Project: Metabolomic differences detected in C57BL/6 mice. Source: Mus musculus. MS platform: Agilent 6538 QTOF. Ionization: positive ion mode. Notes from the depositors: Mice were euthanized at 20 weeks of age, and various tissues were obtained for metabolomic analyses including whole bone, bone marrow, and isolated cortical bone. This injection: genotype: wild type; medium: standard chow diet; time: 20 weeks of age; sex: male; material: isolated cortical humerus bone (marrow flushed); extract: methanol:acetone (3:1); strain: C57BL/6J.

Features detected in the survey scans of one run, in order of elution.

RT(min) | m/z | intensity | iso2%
0.48 | 113.105 | 1.7e3 | -
0.48 | 198.993 | 1.5e3 | -
0.48 | 296.990 | 1.2e3 | -
0.50 | 134.093 | 5.8e3 | -
0.50 | 104.958 | 2.2e3 | -
0.52 | 362.924 | 5.8e3 | -
0.52 | 164.139 | 2.9e3 | -
0.52 | 369.252 | 1.7e3 | -
0.52 | 332.325 | 1.2e3 | -
0.55 | 162.992 | 9.7e3 | -
0.55 | 214.136 | 6.3e3 | -
0.55 | 101.114 | 2.6e3 | -
0.55 | 213.007 | 2.2e3 | -
0.55 | 158.013 | 1.5e3 | -
0.55 | 320.949 | 1.4e3 | -
0.55 | 366.956 | 1.2e3 | -
0.57 | 255.054 | 3.2e3 | -
0.57 | 289.119 | 2.2e3 | -
0.57 | 262.129 | 1.7e3 | -
0.57 | 252.965 | 1.5e3 | -
0.57 | 178.154 | 1.4e3 | -
0.57 | 331.204 | 1.3e3 | -
0.57 | 296.289 | 1.3e3 | -
0.57 | 254.244 | 1.2e3 | -
0.59 | 389.243 | 1.7e3 | -
0.59 | 349.176 | 1.6e3 | -
0.62 | 138.101 | 6.3e3 | -
0.62 | 177.010 | 1.4e3 | -
0.62 | 205.038 | 1.3e3 | -
0.62 | 340.028 | 1.2e3 | -
0.64 | 104.954 | 2.2e3 | -
0.66 | 315.187 | 1.7e3 | -
0.66 | 297.158 | 1.4e3 | -
0.68 | 373.225 | 1.4e3 | -
0.71 | 190.039 | 2.4e3 | -
0.71 | 355.141 | 1.8e3 | -
0.71 | 213.144 | 1.4e3 | -
0.73 | 261.128 | 8.1e3 | -
0.73 | 132.984 | 6.9e3 | -
0.73 | 295.087 | 6.6e3 | -
0.73 | 217.097 | 6.3e3 | -
0.73 | 204.058 | 2.6e3 | -
0.73 | 343.216 | 2.3e3 | -
0.75 | 245.095 | 1.6e3 | -
0.82 | 685.423 | 8.3e3 | -
0.82 | 708.504 | 6.9e3 | -
0.84 | 643.279 | 8.3e3 | -
0.84 | 604.352 | 7.4e3 | -
0.84 | 710.384 | 7.0e3 | -
0.84 | 453.312 | 5.7e3 | -
0.84 | 554.249 | 4.5e3 | -
0.84 | 726.520 | 3.9e3 | -
0.84 | 667.360 | 3.4e3 | -
0.84 | 703.449 | 3.1e3 | -
0.84 | 698.486 | 2.5e3 | -
0.84 | 677.452 | 1.4e3 | -
0.87 | 576.326 | 9.8e3 | 19
0.87 | 693.449 | 3.2e3 | -
0.89 | 550.620 | 5.5e3 | -
0.89 | 443.254 | 1.9e3 | -
0.91 | 360.357 | 5.9e3 | -
0.91 | 326.373 | 5.4e3 | -
1.00 | 397.195 | 9.8e3 | -
1.00 | 457.342 | 9.4e3 | -
1.00 | 486.371 | 9.0e3 | -
1.00 | 330.192 | 8.8e3 | -
1.00 | 661.480 | 8.8e3 | -
1.00 | 497.416 | 8.7e3 | -
1.00 | 513.413 | 8.7e3 | -
1.00 | 484.379 | 7.0e3 | -
1.00 | 341.357 | 7.0e3 | -
1.00 | 228.265 | 6.9e3 | -
1.00 | 883.377 | 6.0e3 | -
1.00 | 277.210 | 5.8e3 | -
1.00 | 440.352 | 5.6e3 | -
1.00 | 749.525 | 4.8e3 | -
1.00 | 657.372 | 4.0e3 | -
1.00 | 179.140 | 3.9e3 | -
1.02 | 409.164 | 9.6e3 | -
1.02 | 835.423 | 9.1e3 | -
1.02 | 361.229 | 8.8e3 | -
1.02 | 693.367 | 8.2e3 | -
1.02 | 162.123 | 8.1e3 | -
1.02 | 853.575 | 7.1e3 | -
1.02 | 295.111 | 6.9e3 | -
1.02 | 456.361 | 6.9e3 | -
1.02 | 438.369 | 6.8e3 | -
1.02 | 846.435 | 6.6e3 | -
1.02 | 617.452 | 6.6e3 | -
1.02 | 104.058 | 6.6e3 | -
1.02 | 128.140 | 6.4e3 | -
1.02 | 133.060 | 6.2e3 | -
1.02 | 936.361 | 6.2e3 | -
1.02 | 867.371 | 6.1e3 | -
1.02 | 387.188 | 6.0e3 | -
1.02 | 536.278 | 5.7e3 | -
1.02 | 728.575 | 5.6e3 | -
1.02 | 746.558 | 5.6e3 | -
1.02 | 105.068 | 5.2e3 | -
1.05 | 147.100 | 8.1e3 | -
